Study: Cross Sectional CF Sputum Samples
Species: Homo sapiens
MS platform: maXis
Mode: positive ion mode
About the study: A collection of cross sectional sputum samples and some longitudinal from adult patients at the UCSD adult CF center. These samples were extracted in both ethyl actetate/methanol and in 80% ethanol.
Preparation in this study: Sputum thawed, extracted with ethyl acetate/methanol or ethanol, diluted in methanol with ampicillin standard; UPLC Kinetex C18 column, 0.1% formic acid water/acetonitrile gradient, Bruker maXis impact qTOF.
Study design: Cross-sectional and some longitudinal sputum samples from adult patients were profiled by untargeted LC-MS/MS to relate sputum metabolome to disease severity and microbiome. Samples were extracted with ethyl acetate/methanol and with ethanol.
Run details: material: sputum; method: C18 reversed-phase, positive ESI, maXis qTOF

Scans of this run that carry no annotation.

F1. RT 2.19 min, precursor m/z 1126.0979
m/z 205.0753|1000 / 188.0482|664 / 922.0038|179 / 206.0770|172 / 923.0235|132 / 376.0992|81 / 402.1026|79 / 148.1700|78 / 678.1945|76 / 189.0471|73 / 270.8673|72 / 374.2279|72 / 118.0360|70 / 203.1194|70 / 415.1506|70 / 159.0707|69 / 116.0397|68 / 72.0892|67 / 405.7704|66 / 447.1651|66 / 483.2003|65 / 203.0323|64

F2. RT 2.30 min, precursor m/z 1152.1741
m/z 231.1505|1000 / 229.1355|438 / 232.1562|287 / 188.0525|143 / 289.1122|86 / 173.0521|84 / 340.1118|82 / 530.8466|79 / 133.0778|78 / 224.2155|75 / 227.0776|75 / 109.0744|71 / 734.3421|65 / 515.2255|64 / 253.1418|63 / 921.9893|63 / 375.1747|61 / 552.2087|61 / 545.2701|60 / 230.2121|59 / 292.0803|59 / 230.0070|57

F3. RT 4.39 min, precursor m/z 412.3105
m/z 412.3120|1000 / 410.2922|101 / 120.0515|89 / 238.0850|89 / 130.0309|78 / 186.9254|76 / 332.2024|76 / 98.0629|72 / 99.0481|72 / 178.0281|72 / 188.0797|72 / 222.1127|71 / 187.1157|69 / 354.2164|68 / 97.0004|65 / 121.0712|65 / 144.0578|64 / 198.0266|64 / 359.7416|64 / 155.9913|61 / 253.1513|61 / 129.0758|60

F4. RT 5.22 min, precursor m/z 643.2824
m/z 283.0062|1000 / 437.1862|473 / 361.2614|250 / 588.2283|232 / 261.1470|199 / 264.2500|199 / 643.2792|199 / 362.2687|194 / 173.0679|182 / 136.0546|180 / 111.0543|177 / 362.2197|170 / 589.2380|166 / 184.0485|163 / 461.2001|161 / 129.0270|156 / 150.0323|156 / 272.1616|156 / 137.0478|154 / 171.0910|154 / 270.2659|154 / 423.2426|154

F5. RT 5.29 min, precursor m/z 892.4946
m/z 337.2615|1000 / 338.2649|337 / 478.2895|190 / 543.3237|75 / 479.2904|61 / 155.0450|57 / 159.9372|54 / 104.0232|53 / 629.5396|49 / 123.0528|47 / 216.0418|44 / 775.9261|44 / 542.3319|43 / 278.1005|43 / 119.0298|42 / 161.0708|41 / 314.0856|40 / 210.0959|39 / 345.1428|39 / 478.3658|38 / 516.3002|38 / 813.1583|38

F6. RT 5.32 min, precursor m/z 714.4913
m/z 282.2660|1000 / 283.2653|244 / 300.2744|197 / 542.3093|182 / 184.0487|180 / 146.9552|132 / 264.2491|128 / 301.2818|93 / 438.1897|81 / 211.1852|79 / 252.2532|76 / 346.6731|76 / 300.3124|73 / 577.5226|65 / 483.2470|64 / 84.0037|63 / 68.9659|62 / 81.0303|62 / 338.2649|61 / 244.1233|60 / 268.1540|60 / 105.0194|58

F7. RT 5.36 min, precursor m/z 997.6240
m/z 520.3352|1000 / 184.0497|590 / 521.3406|585 / 524.2711|228 / 542.3134|202 / 478.2914|162 / 500.2685|124 / 494.3155|113 / 502.2847|97 / 544.3382|88 / 543.3322|87 / 520.4199|81 / 922.0130|79 / 185.0568|74 / 503.2814|72 / 348.1588|69 / 306.2586|67 / 530.3245|63 / 546.2640|63 / 292.1244|62 / 163.0424|60 / 276.1213|59

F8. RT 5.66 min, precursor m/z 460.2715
m/z 417.2281|1000 / 176.9699|346 / 120.9341|157 / 460.2711|154 / 418.2332|150 / 419.2430|132 / 337.2635|128 / 185.1167|114 / 432.1802|106 / 341.3484|92 / 326.9978|89 / 95.0517|85 / 97.8779|76 / 190.9481|75 / 194.9851|72 / 401.2180|70 / 444.2744|69 / 308.2775|67 / 195.0664|66 / 388.2399|65 / 151.9354|63 / 399.2048|63

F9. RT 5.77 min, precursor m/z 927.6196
m/z 464.3064|1000 / 465.3096|295 / 466.3182|136 / 446.2931|101 / 544.3306|89 / 292.2819|88 / 310.2976|87 / 337.2603|41 / 423.2755|41 / 923.0045|34 / 104.0713|32 / 467.3189|29 / 485.2659|26 / 293.2887|25 / 390.2653|25 / 249.2377|24 / 89.0274|24 / 391.2737|23 / 435.9865|23 / 530.3588|22 / 594.3615|21 / 447.2894|21

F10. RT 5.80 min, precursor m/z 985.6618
m/z 522.3471|1000 / 523.3524|291 / 508.3692|285 / 530.3527|207 / 509.3720|156 / 184.0497|138 / 531.3616|120 / 480.3384|117 / 104.0757|93 / 464.3089|89 / 524.3550|87 / 472.2864|86 / 471.2854|79 / 460.2842|73 / 483.3477|72 / 504.3418|71 / 506.3555|70 / 204.0623|67 / 465.3102|65 / 522.4702|64 / 508.1975|58 / 337.2659|56

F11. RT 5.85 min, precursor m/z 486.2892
m/z 443.2433|1000 / 176.9682|451 / 444.2457|428 / 313.2585|343 / 338.2836|186 / 425.2313|152 / 426.2400|150 / 486.2836|143 / 106.0407|126 / 104.0747|121 / 89.0349|113 / 159.0031|113 / 123.0527|109 / 254.1486|109 / 445.2564|109 / 111.0625|108 / 297.2297|108 / 363.2741|108 / 162.0031|102 / 194.9821|102 / 290.2347|102 / 124.1625|100

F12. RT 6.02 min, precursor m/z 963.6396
m/z 482.3183|1000 / 341.2928|283 / 483.3223|256 / 464.3086|247 / 484.3234|54 / 465.3071|53 / 342.2978|49 / 423.2589|37 / 421.2601|34 / 756.5405|32 / 480.3033|30 / 310.3033|27 / 484.3826|26 / 216.0422|24 / 173.0104|23 / 107.8608|23 / 485.3269|23 / 547.3474|23 / 101.0252|22 / 284.2242|22 / 422.2691|21 / 184.0496|21
